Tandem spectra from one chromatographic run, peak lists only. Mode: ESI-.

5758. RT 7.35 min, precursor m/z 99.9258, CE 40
m=99.926 h=100.0, m=93.119 h=0.7

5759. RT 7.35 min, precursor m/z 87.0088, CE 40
m=87.009 h=100.0, m=78.959 h=40.4

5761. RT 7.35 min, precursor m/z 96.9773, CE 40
m=60.993 h=100.0, m=81.744 h=75.5, m=84.051 h=64.6, m=60.812 h=60.6, m=79.793 h=59.3, m=54.826 h=57.7

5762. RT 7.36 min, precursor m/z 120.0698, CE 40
m=120.070 h=100.0, m=61.988 h=17.9, m=53.458 h=8.4

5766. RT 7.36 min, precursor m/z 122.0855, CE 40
m=122.086 h=100.0, m=71.151 h=11.0, m=67.174 h=11.0, m=60.674 h=10.7, m=67.639 h=10.7, m=50.937 h=10.2, m=69.681 h=9.6, m=94.030 h=9.4

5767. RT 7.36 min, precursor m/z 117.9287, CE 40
m=117.929 h=100.0, m=100.926 h=32.4, m=95.154 h=1.7

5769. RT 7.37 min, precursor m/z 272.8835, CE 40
m=116.929 h=100.0, m=272.884 h=32.0, m=61.988 h=17.5, m=237.125 h=7.5, m=160.892 h=4.6, m=254.873 h=3.2

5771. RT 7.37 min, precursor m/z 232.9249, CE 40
m=214.914 h=100.0, m=232.925 h=69.8, m=196.903 h=4.4

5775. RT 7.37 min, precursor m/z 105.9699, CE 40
m=59.996 h=100.0, m=78.959 h=54.0, m=51.037 h=3.8, m=57.028 h=3.7

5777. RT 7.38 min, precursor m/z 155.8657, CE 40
m=155.866 h=100.0, m=74.086 h=0.8

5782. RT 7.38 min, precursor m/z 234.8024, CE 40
m=220.147 h=100.0, m=234.801 h=47.5, m=216.911 h=34.2, m=190.848 h=13.3, m=156.895 h=11.5, m=205.124 h=11.0, m=216.862 h=8.8, m=178.100 h=4.0, m=78.959 h=3.1

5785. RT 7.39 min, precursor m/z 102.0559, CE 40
m=102.056 h=100.0, m=73.030 h=89.9, m=76.054 h=39.1, m=67.054 h=31.0

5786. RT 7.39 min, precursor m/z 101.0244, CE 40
m=51.035 h=100.0

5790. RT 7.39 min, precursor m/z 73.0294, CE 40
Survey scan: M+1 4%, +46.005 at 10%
m=73.029 h=100.0, m=53.326 h=1.6

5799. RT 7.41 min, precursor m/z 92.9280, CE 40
m=92.928 h=100.0, m=65.040 h=80.6, m=74.991 h=63.4, m=76.987 h=52.0, m=73.011 h=27.7, m=68.030 h=14.8, m=67.895 h=13.8

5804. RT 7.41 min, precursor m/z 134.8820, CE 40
m=99.926 h=100.0

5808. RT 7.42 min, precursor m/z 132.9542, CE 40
m=97.931 h=100.0, m=109.009 h=18.4

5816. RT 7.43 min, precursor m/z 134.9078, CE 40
m=99.926 h=100.0, m=65.966 h=11.6

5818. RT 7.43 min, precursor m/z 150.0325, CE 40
m=92.928 h=100.0, m=118.900 h=36.1

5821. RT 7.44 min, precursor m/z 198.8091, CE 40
m=163.840 h=100.0, m=180.944 h=4.4

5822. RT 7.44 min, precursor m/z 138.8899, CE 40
m=138.889 h=100.0, m=101.924 h=5.0, m=109.025 h=1.5, m=106.031 h=1.0, m=74.932 h=1.0

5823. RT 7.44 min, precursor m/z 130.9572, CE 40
m=88.040 h=100.0, m=50.468 h=43.9, m=52.370 h=43.8, m=53.863 h=41.6

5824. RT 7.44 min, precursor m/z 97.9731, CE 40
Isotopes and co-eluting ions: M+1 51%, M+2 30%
m=61.996 h=100.0, m=51.308 h=85.7, m=63.706 h=82.0, m=76.218 h=78.2, m=87.636 h=71.6

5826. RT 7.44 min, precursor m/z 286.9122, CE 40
m=111.020 h=100.0, m=232.925 h=35.8, m=214.914 h=15.6

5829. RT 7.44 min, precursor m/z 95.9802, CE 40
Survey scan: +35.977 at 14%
m=77.970 h=100.0, m=95.981 h=27.1, m=79.958 h=5.4

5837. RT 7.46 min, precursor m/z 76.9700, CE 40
m=76.970 h=100.0, m=59.967 h=2.8, m=59.985 h=0.7

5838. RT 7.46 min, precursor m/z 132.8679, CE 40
m=97.931 h=100.0, m=132.868 h=41.5

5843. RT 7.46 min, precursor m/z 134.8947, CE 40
m=134.895 h=100.0, m=99.926 h=5.5, m=53.586 h=1.0, m=78.095 h=1.0

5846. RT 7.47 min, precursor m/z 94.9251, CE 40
m=76.970 h=100.0

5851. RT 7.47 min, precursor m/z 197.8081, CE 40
m=162.839 h=100.0, m=197.808 h=60.8, m=160.842 h=37.2, m=81.953 h=14.7, m=179.947 h=6.7, m=179.894 h=6.2, m=135.030 h=3.9

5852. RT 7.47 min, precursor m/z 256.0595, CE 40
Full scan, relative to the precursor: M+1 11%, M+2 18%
m=177.860 h=100.0, m=237.871 h=96.0, m=238.871 h=77.1, m=178.859 h=70.9, m=61.988 h=37.2, m=256.059 h=23.7, m=219.862 h=20.8, m=236.872 h=19.9, m=146.863 h=19.5, m=66.984 h=16.5, m=210.079 h=16.3, m=156.895 h=15.1, m=199.955 h=15.1

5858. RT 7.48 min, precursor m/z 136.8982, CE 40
m=99.926 h=100.0

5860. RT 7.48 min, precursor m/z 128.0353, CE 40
m=128.036 h=100.0, m=100.927 h=12.7

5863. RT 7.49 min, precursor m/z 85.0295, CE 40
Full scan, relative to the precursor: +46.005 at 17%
m=85.029 h=100.0, m=55.019 h=38.9

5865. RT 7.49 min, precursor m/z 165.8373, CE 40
m=79.957 h=100.0, m=165.837 h=92.8, m=80.965 h=6.0

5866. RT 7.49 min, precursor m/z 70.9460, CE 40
m=70.946 h=100.0, m=68.998 h=16.4, m=62.162 h=14.1, m=53.003 h=13.9, m=50.594 h=13.6

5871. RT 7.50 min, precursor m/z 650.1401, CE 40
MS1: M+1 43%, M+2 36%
m=602.163 h=100.0, m=570.174 h=45.0, m=511.160 h=32.3, m=584.152 h=26.7, m=570.392 h=15.6, m=550.901 h=14.5, m=167.022 h=14.4, m=73.967 h=14.3, m=74.942 h=14.0

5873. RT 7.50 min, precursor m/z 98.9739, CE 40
m=60.993 h=100.0, m=81.784 h=65.6

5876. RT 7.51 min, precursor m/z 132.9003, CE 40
m=132.900 h=100.0, m=97.931 h=5.3

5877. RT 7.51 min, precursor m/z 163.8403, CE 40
m=163.840 h=100.0, m=147.045 h=2.6, m=120.045 h=1.3, m=144.120 h=0.6

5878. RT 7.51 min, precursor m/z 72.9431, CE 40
m=72.943 h=100.0, m=56.416 h=32.6, m=53.725 h=32.5, m=67.831 h=30.8

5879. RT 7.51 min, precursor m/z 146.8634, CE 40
m=146.863 h=100.0, m=59.014 h=17.6, m=87.009 h=14.3, m=117.055 h=11.9, m=97.118 h=11.6, m=136.118 h=10.8

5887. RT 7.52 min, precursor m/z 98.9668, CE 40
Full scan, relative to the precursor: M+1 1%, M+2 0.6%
m=61.212 h=100.0, m=96.819 h=82.5, m=50.580 h=78.4

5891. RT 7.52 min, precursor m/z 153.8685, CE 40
m=153.869 h=100.0, m=127.026 h=8.3, m=85.004 h=5.1, m=118.899 h=1.4, m=66.010 h=0.5

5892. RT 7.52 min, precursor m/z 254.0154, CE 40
m=61.988 h=100.0, m=80.917 h=3.7, m=196.065 h=3.3

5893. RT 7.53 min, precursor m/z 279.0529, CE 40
m=279.053 h=100.0, m=99.009 h=40.6, m=161.026 h=23.1, m=101.005 h=18.3, m=61.010 h=11.7, m=96.960 h=6.4, m=260.918 h=3.0, m=219.032 h=2.5, m=223.869 h=2.2, m=100.934 h=1.7

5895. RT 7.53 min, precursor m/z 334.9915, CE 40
m=239.004 h=100.0, m=99.009 h=57.5, m=220.994 h=34.1, m=138.988 h=32.4, m=120.977 h=28.9, m=167.021 h=28.6, m=156.895 h=21.1, m=161.027 h=16.9, m=176.986 h=12.3, m=234.872 h=11.5, m=316.881 h=8.1, m=143.015 h=7.6, m=83.013 h=6.8

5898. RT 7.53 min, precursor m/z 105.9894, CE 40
m=59.996 h=100.0, m=78.959 h=19.6, m=105.989 h=13.9

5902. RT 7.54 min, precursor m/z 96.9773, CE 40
m=78.967 h=100.0, m=60.993 h=91.7

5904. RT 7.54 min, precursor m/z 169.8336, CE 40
m=134.865 h=100.0, m=132.868 h=29.1, m=169.834 h=18.9

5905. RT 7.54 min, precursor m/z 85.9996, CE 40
m=86.000 h=100.0, m=64.638 h=6.5, m=60.323 h=6.2

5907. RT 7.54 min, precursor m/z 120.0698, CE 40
m=120.070 h=100.0, m=61.988 h=10.9, m=69.408 h=8.3, m=51.144 h=7.7

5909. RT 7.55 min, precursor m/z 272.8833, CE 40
m=116.929 h=100.0, m=272.884 h=31.3, m=61.988 h=4.6, m=80.917 h=3.2, m=236.862 h=3.2, m=254.873 h=3.2

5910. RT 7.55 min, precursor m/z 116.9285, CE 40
m=100.926 h=100.0

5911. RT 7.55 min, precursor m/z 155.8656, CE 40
m=155.866 h=100.0, m=102.294 h=1.5, m=59.281 h=1.3, m=67.870 h=1.2

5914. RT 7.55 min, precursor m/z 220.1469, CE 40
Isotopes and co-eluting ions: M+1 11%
m=220.148 h=100.0, m=205.124 h=27.9, m=148.053 h=7.4, m=135.031 h=3.3, m=205.145 h=1.3, m=55.037 h=1.2, m=99.009 h=1.2, m=55.044 h=0.9

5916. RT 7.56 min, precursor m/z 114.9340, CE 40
m=114.934 h=100.0, m=97.931 h=29.5, m=107.033 h=4.3

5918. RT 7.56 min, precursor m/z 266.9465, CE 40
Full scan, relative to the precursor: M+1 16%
m=165.005 h=100.0, m=248.936 h=68.6, m=122.000 h=52.7, m=125.929 h=14.6, m=266.947 h=13.2, m=109.934 h=8.4, m=166.013 h=7.5, m=133.945 h=3.9, m=152.940 h=3.1, m=123.007 h=3.0

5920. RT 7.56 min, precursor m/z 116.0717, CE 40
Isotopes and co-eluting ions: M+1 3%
m=99.926 h=100.0, m=116.072 h=93.9, m=50.018 h=4.7

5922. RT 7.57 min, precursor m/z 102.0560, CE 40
m=102.056 h=100.0, m=73.030 h=52.7, m=88.563 h=20.7, m=96.210 h=19.5

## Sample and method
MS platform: Thermo Q Exactive HF-X Orbitrap
Run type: pooled QC
Method: negative ion data-dependent MS/MS
Sample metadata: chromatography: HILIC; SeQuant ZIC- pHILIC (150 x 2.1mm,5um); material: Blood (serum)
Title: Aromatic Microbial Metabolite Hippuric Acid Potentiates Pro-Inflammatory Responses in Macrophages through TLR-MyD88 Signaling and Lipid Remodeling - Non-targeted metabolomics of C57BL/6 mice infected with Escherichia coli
